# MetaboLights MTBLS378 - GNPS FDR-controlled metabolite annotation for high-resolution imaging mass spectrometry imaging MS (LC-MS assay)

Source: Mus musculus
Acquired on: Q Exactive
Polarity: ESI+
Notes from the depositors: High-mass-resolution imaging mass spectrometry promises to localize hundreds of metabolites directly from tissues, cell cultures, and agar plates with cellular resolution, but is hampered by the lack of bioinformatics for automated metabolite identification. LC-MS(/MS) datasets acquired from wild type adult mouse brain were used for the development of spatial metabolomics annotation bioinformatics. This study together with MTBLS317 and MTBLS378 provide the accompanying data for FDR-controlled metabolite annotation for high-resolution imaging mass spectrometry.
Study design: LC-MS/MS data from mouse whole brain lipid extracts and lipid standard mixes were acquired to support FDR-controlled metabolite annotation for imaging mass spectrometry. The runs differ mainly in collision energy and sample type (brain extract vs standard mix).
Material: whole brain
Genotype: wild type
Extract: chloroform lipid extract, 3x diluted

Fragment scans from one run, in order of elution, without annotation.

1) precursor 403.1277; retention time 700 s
55.907 6
58.899 6
58.916 7
71.057 100
76.873 6
113.124 6
130.917 6
146.982 6
171.138 16
237.080 7
355.072 17

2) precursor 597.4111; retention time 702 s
76.938 5
184.074 30
194.910 4
248.922 4
274.145 5
292.155 100
334.163 4
348.218 11
366.229 10
510.895 5
522.771 6

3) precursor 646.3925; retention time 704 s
71.042 33
184.073 35
341.306 100
341.346 4
421.271 4
466.239 12
565.313 5
583.318 3

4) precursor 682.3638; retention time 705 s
71.098 13
71.102 36
102.939 3
166.810 4
184.073 67
186.015 4
200.109 4
260.327 4
264.884 4
325.247 5
341.307 9
370.187 4
404.228 4
423.920 4
479.332 5
581.245 33
637.307 100
682.359 7

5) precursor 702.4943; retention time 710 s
184.073 100
433.184 3
585.227 9
604.535 9

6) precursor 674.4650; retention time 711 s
89.060 6
133.086 4
184.074 100
267.123 10
323.185 19
415.174 5
433.186 19
471.239 11
489.249 15
527.301 16
545.313 5

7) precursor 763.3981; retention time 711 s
94.882 3
184.074 100
185.078 6
193.915 4
279.242 4
637.306 39
682.362 53

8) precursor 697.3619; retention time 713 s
53.017 6
59.061 12
60.082 54
184.073 100
231.162 6
276.127 7
399.726 7
547.264 7
581.243 8
637.306 28

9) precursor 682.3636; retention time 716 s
581.243 31
637.306 100
682.364 11

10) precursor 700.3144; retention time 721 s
123.876 6
133.086 7
184.073 100
212.074 6
259.168 16
289.058 5
344.044 6
659.285 93

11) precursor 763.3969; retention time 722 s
184.074 38
581.237 3
637.306 74
682.364 100

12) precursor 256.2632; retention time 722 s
60.045 90
80.949 3
256.264 100

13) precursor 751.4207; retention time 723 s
72.082 16
115.123 73
184.074 100
218.260 4
220.762 4
262.163 5
551.382 5
652.974 5
696.126 5

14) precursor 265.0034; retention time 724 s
223.978 5
237.994 3
241.988 6
256.003 86
265.004 100

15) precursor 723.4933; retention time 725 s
69.879 3
71.105 3
87.093 16
104.107 3
106.932 3
120.967 21
184.073 100
185.076 13
235.770 3
262.114 3
268.047 4
470.439 4
504.428 4
567.604 4
603.536 34
625.517 73
723.495 32

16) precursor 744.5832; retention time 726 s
69.090 3
89.060 6
127.077 4
184.074 100
259.170 23
304.347 4
354.736 4
447.019 4
603.534 26
629.592 4
689.749 4
723.368 6

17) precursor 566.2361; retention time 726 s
71.094 24
184.073 38
447.226 13
508.278 100

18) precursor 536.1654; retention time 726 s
104.108 11
149.046 5
167.056 8
184.074 41
250.075 4
281.050 11
298.208 5
299.061 100
359.029 18
415.037 31
435.231 32
452.553 6
491.292 39
503.108 30
518.362 7

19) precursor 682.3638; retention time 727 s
184.073 7
508.280 4
581.244 33
637.306 100
682.362 12

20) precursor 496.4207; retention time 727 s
89.061 25
104.108 67
133.087 43
177.113 26
184.073 50
197.916 6
283.175 100
357.889 8
365.779 6
425.714 7
494.249 8

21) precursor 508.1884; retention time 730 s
167.980 34
184.073 11
265.271 8
266.274 4
283.849 5
367.285 5
426.283 4
429.094 4
447.225 100

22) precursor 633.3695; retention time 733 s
71.089 33
73.932 3
98.014 3
104.108 16
184.073 55
435.077 3
601.347 7
633.370 100

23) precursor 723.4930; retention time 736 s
101.908 4
120.967 16
179.142 3
184.074 100
185.077 8
191.227 4
222.259 4
427.222 4
603.533 39
625.517 100
723.494 48

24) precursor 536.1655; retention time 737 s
115.125 5
167.056 10
180.170 5
184.074 30
225.753 5
281.052 18
299.062 100
320.705 5
415.035 35
435.228 7
461.428 5
491.291 10
503.107 25
504.183 5

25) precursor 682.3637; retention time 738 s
184.074 31
581.245 27
637.306 100
682.360 16

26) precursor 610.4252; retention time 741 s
57.039 3
71.049 47
146.820 4
182.825 4
184.073 39
239.094 13
243.284 4
299.062 5
355.070 61
425.326 34
435.304 100
522.837 4
547.359 26
572.307 7
598.097 4
601.055 4

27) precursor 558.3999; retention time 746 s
71.018 7
71.022 37
184.074 19
216.767 3
253.071 5
273.285 3
309.135 7
318.285 3
417.337 100
452.258 3
541.638 4
544.857 4

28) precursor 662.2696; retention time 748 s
104.108 51
184.074 40
487.277 23
546.354 100

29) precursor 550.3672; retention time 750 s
86.097 3
104.108 3
184.074 48
225.034 2
266.097 4
284.107 33
550.370 100

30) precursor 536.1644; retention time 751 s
104.108 22
107.887 4
141.868 5
161.868 5
167.056 9
184.074 12
250.308 6
281.051 20
288.257 5
299.062 100
315.059 5
359.026 5
415.036 40
503.108 19

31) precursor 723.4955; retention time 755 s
120.967 13
184.074 100
185.076 5
513.149 3
547.356 11
603.534 28
625.518 68
723.506 25

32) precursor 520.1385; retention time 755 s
91.058 6
149.045 23
159.066 5
167.056 34
221.085 6
223.064 10
239.097 10
240.095 5
281.052 17
282.054 12
299.062 87
300.062 100
344.977 9
345.978 11
359.029 9
360.027 19
415.036 15
416.038 52

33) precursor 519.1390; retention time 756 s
91.058 7
149.045 14
159.065 5
167.056 23
221.085 3
223.064 5
239.094 8
281.051 14
299.062 100
344.978 12
359.029 15
415.037 32

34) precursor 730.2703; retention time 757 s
68.053 5
97.072 5
104.108 27
160.949 6
184.073 100
239.094 7
264.117 7
315.182 6
457.132 7
524.372 25
582.319 7
613.253 73
615.025 7

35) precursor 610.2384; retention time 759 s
71.047 38
71.052 17
74.097 93
151.191 4
184.074 48
202.040 5
239.095 22
299.062 20
355.070 100
425.326 9
552.305 17
572.304 7

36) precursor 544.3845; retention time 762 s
184.074 3
225.076 100
243.086 13
281.138 14
355.213 8

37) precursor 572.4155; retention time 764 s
65.095 3
86.980 4
104.107 49
133.086 4
184.074 18
225.076 100
243.087 26
289.777 4
293.926 4
430.367 6
493.203 6
513.294 33
529.168 7
529.242 6
531.643 5
536.244 36

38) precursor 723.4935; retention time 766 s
120.966 13
142.988 3
184.074 100
185.077 11
202.195 3
466.781 3
545.770 4
603.535 38
625.518 88
723.498 36

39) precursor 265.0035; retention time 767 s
143.042 3
143.159 2
169.137 2
219.937 3
256.003 80
256.028 4
265.004 100

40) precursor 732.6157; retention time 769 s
63.068 5
71.081 27
71.085 48
71.904 5
184.073 100
243.266 6
313.274 25
326.937 7
360.772 6
668.956 7
723.413 11

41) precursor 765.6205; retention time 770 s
71.089 15
71.094 21
101.050 4
184.074 100
222.913 3
289.734 3
299.959 3
320.393 4
669.148 3
723.470 5

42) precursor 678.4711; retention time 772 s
71.037 16
184.074 100
678.470 12

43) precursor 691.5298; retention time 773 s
65.029 3
69.103 4
184.073 100
185.077 6
190.143 4
198.118 3
249.139 4
266.868 6
277.133 3
398.809 5
438.657 5
441.263 4
487.041 4
625.477 4

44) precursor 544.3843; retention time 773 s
183.066 12
205.103 3
207.066 12
225.076 100
225.098 5
243.087 12
263.129 6
281.139 52
299.150 17
337.205 4
355.212 23
393.264 4
443.189 4
467.335 6

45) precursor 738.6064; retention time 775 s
157.067 6
184.073 17
265.253 9
339.290 55
438.328 5
439.323 100
603.535 9
703.570 38
721.566 5

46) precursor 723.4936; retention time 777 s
120.967 13
184.074 76
185.077 6
441.237 3
603.537 43
625.517 100
723.498 49

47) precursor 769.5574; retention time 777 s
133.087 4
184.074 100
185.077 3
723.293 4
769.557 67

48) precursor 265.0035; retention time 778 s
80.920 3
136.857 3
178.216 3
237.993 4
241.988 4
256.003 77
265.004 100

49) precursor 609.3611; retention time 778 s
74.873 1
170.139 2
184.073 11
351.043 2
405.495 1
410.429 2
417.379 2
463.302 5
573.308 12
609.362 100

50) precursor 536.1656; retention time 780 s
61.952 4
74.906 5
90.977 5
149.046 7
162.183 4
167.056 9
184.074 7
281.051 18
299.061 100
359.028 6
395.315 42
415.037 39
503.107 18
515.590 6

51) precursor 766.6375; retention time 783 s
184.074 100
185.076 3
339.287 7
439.322 29
703.562 8
723.417 5

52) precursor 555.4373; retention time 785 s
56.014 4
57.071 3
80.949 5
92.089 3
115.986 3
116.941 3
118.066 4
184.074 4
213.863 4
236.128 100
236.150 4
254.139 49
267.001 4
356.074 4
366.267 18

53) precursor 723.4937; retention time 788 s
87.092 4
120.966 17
184.073 90
185.077 6
188.937 3
603.535 49
625.517 100
723.493 39

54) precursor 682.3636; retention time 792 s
184.074 46
495.200 3
532.404 3
581.245 22
637.307 100
682.363 27

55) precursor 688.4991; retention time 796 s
184.074 100

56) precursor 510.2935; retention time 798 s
71.014 4
71.018 7
89.060 1
103.077 1
104.108 1
167.980 14
283.176 1
449.241 33
510.294 100

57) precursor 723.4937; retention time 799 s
105.124 3
120.967 17
184.073 82
185.078 6
510.257 4
589.858 3
603.535 46
625.518 100
646.650 4
723.504 47

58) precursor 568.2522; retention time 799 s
99.045 4
133.086 3
184.074 11
449.242 7
510.294 100

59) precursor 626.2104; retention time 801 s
71.072 23
71.076 15
167.980 4
184.074 33
209.900 3
216.921 3
259.901 4
449.241 8
488.885 5
510.293 100
543.708 4

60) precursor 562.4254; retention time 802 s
71.047 52
139.829 4
184.072 6
214.759 4
231.777 4
310.273 7
387.304 100
436.161 5
479.881 4
480.270 4
499.358 36

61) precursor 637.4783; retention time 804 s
184.074 16
363.265 10
381.276 8
423.287 16
525.183 12
553.422 3
581.244 100
637.476 24

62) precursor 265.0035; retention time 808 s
121.949 3
193.208 3
237.993 4
241.990 4
256.003 91
258.213 3
265.004 100

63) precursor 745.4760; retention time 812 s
102.917 3
129.899 3
141.131 3
153.131 3
163.826 3
184.074 73
185.078 4
210.885 3
321.761 3
514.786 4
723.465 5
745.476 100

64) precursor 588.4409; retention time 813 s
71.034 44
116.108 6
133.889 3
184.074 16
218.979 4
413.320 100
525.372 31

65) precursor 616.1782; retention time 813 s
64.013 5
91.058 5
184.074 30
223.065 9
237.903 5
355.071 45
356.072 26
357.068 100
361.027 7
372.107 5
373.100 9
375.427 6
431.086 9
455.763 5

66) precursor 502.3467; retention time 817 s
72.076 11
401.224 29
457.287 100

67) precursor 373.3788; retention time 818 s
53.998 5
55.020 6
62.061 16
71.100 46
71.105 40
124.024 6
232.110 6
285.912 7
322.150 8
328.321 100

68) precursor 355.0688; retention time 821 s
91.058 20
147.888 3
285.011 18
355.070 100

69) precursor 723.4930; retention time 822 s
120.966 20
184.073 72
185.078 10
353.092 4
373.061 4
442.724 4
482.116 4
594.574 3
603.535 51
625.416 5
625.517 100
723.498 59

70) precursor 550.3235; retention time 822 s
97.038 1
142.948 6
159.066 1
225.043 1
235.920 1
239.096 2
248.128 19
266.139 10
299.671 1
378.264 1
550.324 100

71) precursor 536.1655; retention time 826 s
145.934 5
150.115 7
165.858 5
167.056 11
184.074 5
221.086 6
222.974 5
239.095 7
281.053 12
299.062 100
303.731 7
324.288 6
415.036 38
452.695 6
472.285 7
503.108 26

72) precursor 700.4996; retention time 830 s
71.067 58
184.073 50
297.096 7
337.219 4
353.158 5
354.162 6
603.535 100

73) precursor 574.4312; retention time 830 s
86.097 3
100.022 5
104.108 100
116.017 6
184.074 12
364.409 4
515.310 71
543.268 5

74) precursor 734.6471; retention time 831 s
53.071 5
61.017 5
69.879 5
71.096 23
71.101 56
104.089 6
110.888 5
110.998 5
184.073 100
203.072 7
355.119 6
356.212 7
547.982 7
678.431 7
689.595 9
